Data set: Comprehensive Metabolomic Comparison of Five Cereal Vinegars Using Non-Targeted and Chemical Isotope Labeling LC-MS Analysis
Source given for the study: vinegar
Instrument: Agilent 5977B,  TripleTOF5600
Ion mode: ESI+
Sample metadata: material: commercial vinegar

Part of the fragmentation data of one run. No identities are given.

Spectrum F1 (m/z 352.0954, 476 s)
120.0807	4
123.9845	5
125.0699	5
125.9998	10
136.0733	8
139.9792	5
153.9970	8
154.0472	6
181.0060	7
193.1388	6
207.1157	8
208.9979	33
209.0373	5
211.0152	56
224.9919	4
237.0297	14
253.1135	17
265.0653	13
267.0801	100
311.0678	66
329.0763	5
334.1510	6

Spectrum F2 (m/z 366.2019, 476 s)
96.0427	10
96.0500	8
96.0772	7
101.0713	14
120.0825	28
132.0434	6
136.0389	18
136.0802	10
140.1468	8
144.0942	8
158.0794	7
158.0954	7
176.1156	19
221.1292	100
249.1131	8
267.1342	20
271.1682	12
320.1832	19
322.1692	36
331.1813	13
348.1724	7
366.2044	64

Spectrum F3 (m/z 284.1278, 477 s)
70.0688	2
87.0438	10
91.0563	3
128.0588	3
133.0900	3
141.0691	6
149.0667	3
153.0670	7
153.0717	8
154.0581	3
155.0731	2
163.0553	5
167.0823	11
168.0777	4
183.0670	8
196.0726	12
196.0900	5
198.0929	100
238.0863	6
266.0911	6
269.1049	5
284.1236	50

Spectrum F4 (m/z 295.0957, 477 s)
71.9567	3
77.0396	4
81.0342	4
84.9622	29
86.0992	6
91.0578	9
103.0538	11
120.0820	54
135.0009	10
138.0274	6
149.1094	8
157.0105	4
179.0745	9
192.1046	23
199.0308	5
207.1506	7
249.0939	100
267.0991	26
295.0931	69

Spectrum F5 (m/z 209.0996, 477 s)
65.0406	20
66.0444	19
77.0385	4
91.0540	76
92.0580	100
107.0491	3
191.0842	4

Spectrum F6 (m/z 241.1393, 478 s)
77.0406	4
107.0513	7
110.0885	3
116.0496	4
118.0677	5
126.0521	4
127.0517	5
142.0784	4
155.0707	10
167.0679	4
169.0770	21
169.0848	3
170.0738	3
177.0784	4
187.0884	8
195.0886	4
195.1071	4
197.0767	9
198.0774	3
205.0918	5
239.1230	7
241.1389	100

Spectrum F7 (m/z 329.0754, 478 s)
55.0597	16
56.9661	10
70.0674	20
72.0805	45
72.0876	15
72.9357	15
80.9754	12
98.9831	100
116.0692	28
116.0741	9
137.0568	10
146.0556	11
162.0721	17
170.0738	17
179.1162	12
186.1083	36
208.9988	9
211.0172	19
211.1421	51
237.0348	7
267.0716	43
269.1457	50

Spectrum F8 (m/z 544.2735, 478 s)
70.0661	6
86.0953	10
120.0797	100
128.0725	12
138.1204	9
141.0667	9
166.0803	36
166.0896	81
169.0584	13
183.0721	14
211.1406	52
223.1084	23
288.1379	39
322.1104	5
334.1373	85
337.0942	19
358.1658	34
414.1130	5
480.1452	11
500.1989	17

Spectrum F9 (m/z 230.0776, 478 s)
70.0663	5
77.0414	21
79.0581	32
84.0839	22
105.0694	25
126.0904	20
126.0957	13
184.0877	24
199.0617	8
212.1148	79
215.0942	70
230.0792	100

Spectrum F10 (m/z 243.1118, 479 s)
70.0671	10
86.0969	2
99.0613	2
115.0533	10
127.0554	3
128.0499	2
140.0494	8
154.0629	7
167.0626	12
178.0612	3
181.0746	5
182.0814	14
193.0729	5
195.0899	100
196.0995	3
197.0702	3
205.0755	8
206.0818	13
207.0898	5
225.0992	11

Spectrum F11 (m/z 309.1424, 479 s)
70.0693	5
72.0811	12
89.0410	15
96.0481	10
98.0643	7
117.0328	17
140.1411	5
145.0278	14
145.0378	5
151.0863	7
177.0523	29
191.0733	6
206.1124	8
211.1392	24
212.0891	6
214.0977	6
234.0975	7
237.1226	5
252.1294	7
263.1434	5
291.1299	5
309.1383	100

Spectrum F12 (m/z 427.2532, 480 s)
70.0655	43
84.0493	19
85.0495	31
98.9769	25
116.0652	59
116.0730	14
123.0704	19
137.0541	30
148.0749	21
171.1159	22
181.0977	63
187.0324	87
196.0767	59
196.0921	36
265.0814	55
283.1333	100
284.1327	14
353.1129	48
381.1064	33
381.1794	99
381.2180	17
409.1550	69

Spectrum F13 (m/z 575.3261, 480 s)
70.0669	6
86.0991	2
136.0770	12
137.0824	9
149.0252	5
158.0866	5
184.0710	5
213.1239	100
214.1281	43
235.1559	17
236.1407	14
251.0202	14
263.1297	14
264.1386	3
300.1039	2
310.0995	7
313.1801	9
328.1015	11
372.0912	14

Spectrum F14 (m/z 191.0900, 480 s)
55.0196	14
81.0663	34
91.0518	100
100.9351	57

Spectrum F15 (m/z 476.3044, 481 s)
55.0590	42
57.0352	25
73.0646	44
131.0697	27
147.1003	88
147.1096	30
149.0790	34
221.0834	42
250.0751	25
253.0881	20
273.1400	46
315.1694	22
316.1528	17
317.1686	67
329.1337	17
345.1809	17
362.1442	86
367.2358	42
379.1652	100
458.1968	20
458.2480	20
459.2822	67

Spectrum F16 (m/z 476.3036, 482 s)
73.0683	50
129.1012	15
147.0993	100
187.0732	32
188.0771	22
198.1234	15
221.0844	70
223.1103	16
309.1076	18
315.1464	19
345.1762	22
362.1302	15
362.1524	15
367.2389	18
379.1443	51
384.0921	15
414.1906	16
417.1619	48
458.1715	22
458.2017	22
459.2717	34
459.2938	37

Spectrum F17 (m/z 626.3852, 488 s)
70.0691	5
72.0832	6
86.0965	10
141.1022	15
169.0956	21
185.1649	37
213.1617	56
239.1631	3
244.1272	100
267.2086	8
312.2286	35
315.1642	30
355.2761	6
383.2564	25
383.2773	5
422.1060	3
423.1370	5
452.3039	3
480.1913	4
480.2795	3
551.3530	7
626.3798	87

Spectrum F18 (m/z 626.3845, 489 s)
70.0654	15
86.0996	14
141.1029	11
144.1066	19
169.0975	34
185.1639	58
213.1586	55
230.1164	8
240.1418	8
244.1287	100
267.1982	6
312.2270	53
315.1461	7
315.1536	7
315.1697	36
352.2117	15
383.2672	48
384.1666	8
414.2493	26
452.3371	8
624.3882	10
626.3906	74

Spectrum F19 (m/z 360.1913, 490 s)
70.0672	86
72.0822	6
86.0983	9
98.0606	7
116.0683	2
120.0813	11
126.0511	7
166.0829	5
167.1151	3
185.1553	3
195.1133	5
213.1252	12
217.1270	14
245.1256	3
262.3095	4
263.1377	100
360.1878	65

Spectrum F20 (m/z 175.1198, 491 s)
55.0596	12
56.9694	5
77.0414	8
84.9642	2
85.0251	20
86.0975	28
87.1001	34
89.0393	2
91.0529	18
117.0626	14
130.0689	12
132.0781	19
143.0580	3
144.0650	21
145.0740	23
159.0923	97
160.0873	9
160.1015	32
175.1228	100

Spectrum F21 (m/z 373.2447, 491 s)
73.0497	51
86.0975	69
143.1230	29
150.0586	12
167.0713	12
170.0818	12
185.1323	16
203.1446	52
209.0735	14
248.9870	33
250.9635	15
252.9583	67
252.9715	22
267.0335	19
268.9954	100
270.9770	15
273.1449	16
283.0431	16
301.1390	12
312.0909	12
355.0529	18
357.0706	98

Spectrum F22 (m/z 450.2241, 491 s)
70.0697	17
86.0983	24
144.0996	28
144.1090	10
148.0701	28
171.1104	19
182.0460	8
194.0812	99
202.1087	8
245.1387	18
263.1320	9
277.1534	36
279.1305	91
279.1443	29
280.1326	10
307.1587	8
307.1744	23
333.1491	26
378.1396	22
404.1308	17
432.0632	18
450.2284	100

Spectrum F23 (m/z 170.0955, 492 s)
51.0263	5
54.0466	5
55.9362	5
56.9686	13
65.0424	16
77.0337	3
77.0401	5
110.0651	2
115.0620	12
127.0678	8
128.0610	20
141.0724	6
152.0690	2
154.0651	18
155.0786	10
166.0583	9
167.0758	9
168.0754	15
168.0845	7
170.0951	100

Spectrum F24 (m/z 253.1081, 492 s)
81.9655	13
81.9990	12
84.9613	7
96.0487	16
97.9912	100
106.0667	5
120.0856	6
124.0097	6
138.0527	31
139.0499	6
139.0602	9
152.0377	10
165.1049	14
168.0689	43
207.1137	4
211.1140	17
212.0508	15
212.0588	6

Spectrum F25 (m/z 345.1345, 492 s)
72.0832	19
81.0357	14
86.0982	59
128.1007	18
129.1051	32
137.0604	100
143.1118	14
151.0821	15
157.0935	17
187.1305	22
188.1242	16
189.1262	27
197.1309	33
207.0789	26
213.1002	23
214.1005	41
225.0790	24
281.1205	13
285.1099	13
299.1046	21
309.0849	52
327.1288	65

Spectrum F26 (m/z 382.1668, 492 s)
67.0520	3
70.0702	2
86.0986	4
110.0251	3
123.0435	2
160.0719	5
162.0905	8
168.0685	3
177.0586	5
185.0840	5
188.1048	6
248.1294	5
249.1631	3
253.1216	6
285.1231	5
308.1280	9
320.1475	2
338.1116	2
364.1300	4
364.1624	14
367.1227	8
382.1657	100

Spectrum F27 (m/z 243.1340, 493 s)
56.0520	27
57.0638	4
69.0719	8
70.0684	9
84.0458	32
86.0990	54
129.0694	16
132.0992	21
140.0465	4
144.0999	9
167.0579	12
169.1360	2
179.0686	10
181.0883	2
193.0744	10
194.0852	8
195.0935	100
197.1210	31
197.1308	8
207.0935	3
225.1034	17

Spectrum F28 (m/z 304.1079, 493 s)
71.9516	5
81.9619	8
82.9818	5
86.0950	5
91.0548	8
97.9931	61
111.1152	13
124.0389	5
124.0436	8
126.0248	11
130.9977	5
141.0717	7
156.0797	7
166.0462	20
168.0694	51
180.8738	6
184.8576	8
186.0732	6
212.0579	100
214.0841	8
222.1036	8
258.1784	9

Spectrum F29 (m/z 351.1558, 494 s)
70.0664	5
110.0617	4
116.0735	6
120.0790	6
122.0603	3
130.0620	4
136.0776	6
145.0812	3
164.0677	8
164.1061	15
180.0961	3
192.1024	100
202.0812	5
207.1102	5
208.1030	9
208.1420	10
268.0974	4
305.1410	6
305.1525	4
333.1282	4
333.1490	14
351.1549	95

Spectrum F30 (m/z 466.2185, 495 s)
86.1009	6
119.0663	2
132.0830	25
136.0742	5
148.0617	3
158.1152	14
162.0549	11
178.0845	100
181.1044	2
206.0215	4
208.0639	3
212.0549	8
237.1353	2
261.1301	6
261.1481	5
261.1598	2
291.1695	46
293.0858	3
319.1609	4
376.1660	6

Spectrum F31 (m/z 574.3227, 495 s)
70.0673	7
136.0760	13
199.0479	6
213.1221	57
235.1358	8
241.0609	17
242.0797	5
243.0783	34
263.1364	12
267.1224	6
310.1369	11
311.1395	33
312.1833	5
313.1065	6
313.1256	7
313.1559	14
355.1254	10
357.1458	10
359.1227	13
383.1221	11
400.1424	11
401.1319	100

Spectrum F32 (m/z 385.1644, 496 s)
81.9601	3
97.9919	31
116.0717	2
122.0249	2
124.0425	4
126.0223	4
128.1112	2
166.0545	10
168.0695	37
212.0603	100
230.0702	13
297.1395	2
385.1648	53

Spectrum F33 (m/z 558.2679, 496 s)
97.9913	4
166.0546	2
168.0690	14
212.0589	61
230.0676	8
272.0786	5
297.1498	8
340.1834	2
343.1541	2
385.1652	100
403.1753	3

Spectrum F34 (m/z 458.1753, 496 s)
70.0668	100
86.0949	72
129.1023	42
144.1084	44
154.0509	34
168.0732	12
185.1533	25
214.1234	54
285.9900	31
324.0875	66
422.2032	38
440.1425	39

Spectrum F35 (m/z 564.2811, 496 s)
70.0715	5
86.0966	8
128.1081	4
218.0769	100
236.0870	6
257.1082	11
297.1281	10
301.1058	8
303.1209	9
315.1152	5
337.0395	5
343.1739	6
349.1881	9
363.1354	11
371.1789	91
386.1548	9
390.1629	11
391.1755	79
510.1794	11
546.1527	6
546.2534	4
564.2737	4

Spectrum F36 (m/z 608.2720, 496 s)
85.0311	3
86.0963	3
115.0395	2
145.0274	23
147.0427	3
168.0739	3
177.0547	100
188.0383	4
212.0630	16
262.0467	4
275.0992	3
308.1367	6
309.0939	78
338.1740	3
371.1669	3
385.1694	11
405.0887	4
435.1079	6
435.1460	73
436.1265	3
441.1349	16
573.2010	10

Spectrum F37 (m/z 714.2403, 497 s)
70.0691	8
217.1414	11
225.1405	29
227.1152	7
354.1783	36
367.1904	18
385.1462	28
463.1446	41
540.2266	44
541.1417	100
541.2105	94
541.2627	22
567.2966	23
599.3143	35
714.2417	51

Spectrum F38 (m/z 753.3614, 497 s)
293.0739	2
348.1223	3
389.1425	7
404.2100	2
407.1471	100
580.1461	8
580.1704	3
580.1995	4
580.2419	17
591.1902	3
699.1550	4

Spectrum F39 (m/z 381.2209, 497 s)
70.0685	34
72.0835	58
73.0870	12
96.0481	40
97.0451	34
98.0599	14
120.0791	90
136.0381	8
141.1028	32
151.0545	25
151.1230	34
168.1455	35
169.0984	36
169.1406	67
170.0958	40
175.1222	41
206.0925	39
207.1129	20
264.1777	100
264.1929	22

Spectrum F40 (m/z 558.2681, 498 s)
97.9920	5
168.0680	15
212.0578	59
230.0684	6
272.0804	4
297.1473	6
343.1526	4
385.1639	100
403.1752	3

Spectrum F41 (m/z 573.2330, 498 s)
173.0059	6
183.0356	6
197.0347	4
199.0148	8
199.0530	15
241.0632	29
242.0718	18
267.0785	14
267.1123	6
268.1118	4
269.0974	12
269.1299	5
282.1298	6
285.1765	5
310.1348	100
312.1619	5
313.0865	18
313.1118	6
313.1275	13
328.1526	5
356.1345	5
400.1280	87

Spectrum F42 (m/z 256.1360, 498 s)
70.0678	56
77.0419	5
84.0825	38
105.0765	21
138.0471	18
139.0056	18
142.0471	43
143.0605	25
165.0698	40
167.0654	20
180.0720	41
181.0913	35
181.1331	14
182.1292	100
182.1395	69
186.0868	7
196.0841	7
210.1339	15
238.0950	32
238.1581	16

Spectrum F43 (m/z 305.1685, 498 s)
58.0669	8
69.0724	7
72.0876	7
74.0619	5
86.0602	25
86.0989	100
97.9954	25
113.9658	6
121.0838	15
126.0265	6
132.0629	18
132.0988	67
146.0852	10
157.0802	10
185.1293	4
186.0628	7
201.0577	11
213.0537	21
222.0028	8
243.0693	4
259.0569	9
259.1512	4

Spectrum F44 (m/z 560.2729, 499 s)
97.9903	9
168.0604	5
168.0737	5
212.0601	37
213.0631	18
214.0560	16
214.0704	8
299.1541	5
310.1406	9
318.1623	11
322.1799	5
344.1604	12
385.1603	16
385.1791	19
386.1649	52
386.1955	12
387.1057	7
387.1168	5
387.1721	100
400.1250	21
542.2994	5
560.2784	5

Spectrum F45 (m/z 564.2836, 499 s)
86.0982	8
120.0765	6
128.1092	8
143.0354	8
157.0988	7
166.0881	10
172.0531	4
216.0753	10
218.0761	100
223.1081	5
247.0936	5
268.1601	5
298.1598	5
322.1217	5
322.1780	26
330.1204	4
371.1741	44
385.1658	4
391.0753	6
391.1656	58
404.1904	5
546.2618	9

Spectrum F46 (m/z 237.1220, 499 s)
77.0387	5
78.0318	3
82.0164	5
83.0510	11
91.0561	8
103.0567	7
110.0586	9
111.0400	7
111.0479	4
132.9051	4
133.0728	8
134.0857	10
147.0445	4
147.0911	6
148.1006	26
159.0903	31
175.0772	7
176.0950	48
191.1159	50
219.1150	100
219.1366	8
237.1209	16

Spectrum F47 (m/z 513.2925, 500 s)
70.0671	27
84.0405	7
86.0974	14
127.0919	10
132.1014	57
155.0825	16
181.0967	100
187.1053	29
187.1269	6
209.0933	73
229.1589	20
244.1272	47
252.1730	7
294.1791	13
322.1789	12
327.1884	12
340.1830	84
357.2234	10
363.1129	8
424.2894	7
495.2640	11
495.2925	17

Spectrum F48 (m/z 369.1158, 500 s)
196.0929	100
351.1571	2
369.1189	23

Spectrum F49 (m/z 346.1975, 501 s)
70.0680	26
72.0813	21
74.0623	100
86.0991	90
114.0570	20
132.0966	14
138.0728	12
144.0937	13
162.0924	14
173.0912	24
185.1688	29
191.0956	18
201.0806	15
212.0714	15
231.1001	16
233.1499	41
282.1746	74
300.0952	18
328.1458	14
328.1707	31
328.1926	55
346.1924	37

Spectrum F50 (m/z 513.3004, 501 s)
70.0667	43
84.0476	12
86.0982	28
127.0871	15
132.1011	41
155.0825	46
181.0943	35
187.1067	96
209.0923	49
229.1444	19
244.1289	100
265.0927	9
327.2018	23
340.1825	21
340.1972	21
357.2044	59
396.2354	14
414.2264	30
451.2223	12
495.2034	22
495.2788	44
495.3035	31

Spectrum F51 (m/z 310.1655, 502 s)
113.9649	100
120.0827	79
151.0954	35
154.9681	58
161.0512	27
165.0399	37
167.0658	37
172.0763	28
177.0631	19
178.0504	19
178.0830	38
181.0762	39
190.0661	30
204.0736	72
212.0592	42
218.0769	85
219.0788	37
220.0997	53
250.1154	23
259.0989	35
264.0847	41
264.1470	59

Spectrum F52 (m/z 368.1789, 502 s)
70.0657	3
112.0725	7
114.0510	5
120.0827	7
142.0448	12
147.0421	6
149.0255	3
154.0921	10
164.0696	8
170.0487	4
176.0730	9
212.0592	5
222.1111	7
255.0933	67
259.1296	10
281.0677	11
297.1420	21
305.0992	11
322.2153	12
323.1127	12
350.2136	6
368.1773	100

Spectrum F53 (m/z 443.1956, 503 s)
70.0643	6
70.0704	27
116.0757	11
120.0789	17
152.1041	6
166.0677	13
177.0697	20
205.0728	65
215.1407	30
217.1145	100
217.1250	67
223.1008	23
227.1823	15
229.1238	61
233.0384	8
282.1000	8
291.0287	34
312.0970	36
326.1169	27
351.1703	19

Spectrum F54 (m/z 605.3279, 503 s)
147.0446	25
156.0790	5
157.1275	20
157.1393	23
183.1387	22
185.1284	36
233.0233	19
248.0685	26
256.1705	26
279.1289	54
279.1425	37
305.1638	21
432.0829	34
432.1202	17
513.1946	9
541.1133	28
587.2181	10
605.3342	100

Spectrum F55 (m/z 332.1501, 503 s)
70.0666	17
83.0523	10
86.1003	23
103.0555	20
112.0351	8
131.0480	10
148.0771	9
152.1100	32
159.0747	7
163.0805	9
170.0294	7
171.0974	22
183.0404	7
186.0898	17
224.0948	8
238.0645	11
244.1029	11
254.1018	12
269.1073	9
270.1455	18
314.1371	49
332.1457	100

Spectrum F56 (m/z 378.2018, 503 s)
70.0675	22
72.0841	10
93.0731	5
96.0468	12
97.0600	8
103.0534	12
116.0708	9
120.0829	15
140.1093	12
148.0766	3
167.0832	18
186.0956	14
213.0824	13
221.0839	6
225.0666	4
235.1210	4
235.1473	100
246.1119	8
263.1377	21
360.1314	5
360.1551	25
378.2041	93

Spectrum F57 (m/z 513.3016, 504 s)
70.0665	16
72.0838	8
86.0974	20
127.0872	11
155.0802	22
175.1192	14
187.1059	62
187.1405	8
209.0929	15
221.1374	9
226.1207	9
244.1326	53
251.1488	7
267.1073	10
321.0727	19
322.0837	13
327.1998	14
339.0720	18
357.2168	9
396.2293	13
495.1810	27
513.3045	100

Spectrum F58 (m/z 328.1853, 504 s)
70.0663	84
84.0463	21
86.0983	90
95.0636	13
116.0693	48
128.1029	15
128.1124	25
144.1039	22
153.0655	28
161.0629	40
173.0915	100
176.0859	27
196.0921	19
197.1329	38
211.1519	13
255.0724	29
256.1351	14
266.1176	22
282.0741	23
303.0561	31
310.1469	24
310.1829	32

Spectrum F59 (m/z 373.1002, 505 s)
73.0490	65
81.0454	31
105.0326	15
109.0387	78
133.0142	22
197.0798	27
224.9295	19
250.9634	29
250.9906	42
251.9670	26
252.9604	73
255.1175	26
266.9956	26
267.9961	42
268.9981	100
283.0503	54
283.0811	18
287.0102	33
293.0938	39
327.0850	27
357.0529	24
357.0779	32

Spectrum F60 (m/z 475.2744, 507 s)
72.0818	8
86.0978	62
138.0555	8
142.1212	25
148.0556	18
152.1097	15
169.1316	7
187.1435	49
197.1278	28
201.1241	7
215.0993	8
215.1404	33
243.1277	7
249.0969	10
261.1450	88
293.1295	9
301.1328	9
310.2041	44
457.1809	28
457.2050	12
457.2483	28
475.2693	100

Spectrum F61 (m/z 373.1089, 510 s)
73.0475	37
77.0407	18
86.0983	49
105.0326	99
123.0398	22
129.0603	17
141.0152	28
143.1199	28
171.1165	17
179.0685	100
187.0651	30
197.0827	58
237.0959	18
250.9690	22
252.9657	43
266.9946	18
268.0056	19
268.9938	100
291.0215	31
355.0820	31
355.1798	21
357.0712	40

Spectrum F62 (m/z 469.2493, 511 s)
70.0699	44
86.0972	38
130.0848	51
148.0739	35
197.1318	51
213.1230	30
219.1386	18
225.1177	21
226.1246	71
227.1152	99
228.1029	49
229.1477	25
242.1361	48
253.1173	26
281.0651	21
323.1545	22
353.1937	58
354.1866	100
451.1432	26
451.1806	43
451.2226	61
469.2473	53

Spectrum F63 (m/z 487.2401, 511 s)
70.0703	12
84.0461	28
86.0986	31
101.0710	16
148.0596	26
166.1209	21
196.0899	15
198.0910	30
212.1286	54
216.1009	31
245.0988	22
253.0623	34
258.1099	100
259.0880	40
259.1017	29
276.1196	30
289.0398	18
289.1202	12
322.1792	32
451.2705	15
469.2634	31
487.2347	71
